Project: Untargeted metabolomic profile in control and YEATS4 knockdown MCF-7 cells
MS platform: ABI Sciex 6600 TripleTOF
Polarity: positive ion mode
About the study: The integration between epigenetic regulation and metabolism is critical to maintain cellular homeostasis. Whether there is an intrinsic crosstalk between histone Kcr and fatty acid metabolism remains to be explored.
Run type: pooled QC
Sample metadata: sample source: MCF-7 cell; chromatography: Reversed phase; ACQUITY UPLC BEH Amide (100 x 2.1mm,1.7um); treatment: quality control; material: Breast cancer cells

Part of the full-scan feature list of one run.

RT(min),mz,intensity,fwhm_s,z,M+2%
1.95,831.602,1.8e3,8,-,-
1.95,198.192,1.7e3,6,-,-
1.96,208.177,7.0e3,10,1,-
1.96,452.238,1.8e3,10,-,-
1.97,340.273,3.1e3,16,-,-
1.98,145.080,3.6e3,15,-,-
1.98,564.380,2.8e3,8,-,-
1.98,537.185,2.5e3,11,-,-
1.99,205.093,8.3e3,27,-,-
2.00,936.688,4.3e3,3,1,-
2.00,939.702,2.2e3,4,-,-
2.00,290.278,2.2e3,11,1,-
2.00,137.050,1.8e3,7,-,-
2.00,577.536,1.6e3,9,-,-
2.01,912.687,1.6e4,3,1,-
2.01,318.313,1.5e4,11,1,-
2.01,750.596,1.4e4,18,1,-
2.01,886.665,1.3e4,6,1,-
2.01,908.656,1.0e4,3,1,-
2.01,938.702,4.9e3,4,1,-
2.01,817.629,2.4e3,4,-,-
2.01,371.328,1.9e3,11,-,-
2.02,910.668,8.5e3,3,1,-
2.02,749.584,6.9e3,20,-,-
2.02,855.608,4.0e3,5,-,-
2.02,916.710,1.9e3,5,1,-
2.04,882.636,7.9e3,4,1,-
2.04,266.099,3.8e3,12,-,-
2.04,284.304,2.7e3,8,1,-
2.05,167.098,1.3e4,7,-,-
2.05,302.316,1.0e4,3,1,-
2.05,858.636,8.9e3,6,1,-
2.05,856.623,5.7e3,6,1,-
2.05,846.631,5.6e3,3,1,-
2.05,242.292,1.9e3,6,1,-
2.05,703.533,1.9e3,3,-,-
2.05,280.172,1.6e3,8,-,-
2.05,368.440,1.5e3,8,-,-
2.06,888.684,1.2e4,5,1,-
2.06,415.270,1.2e4,11,1,-
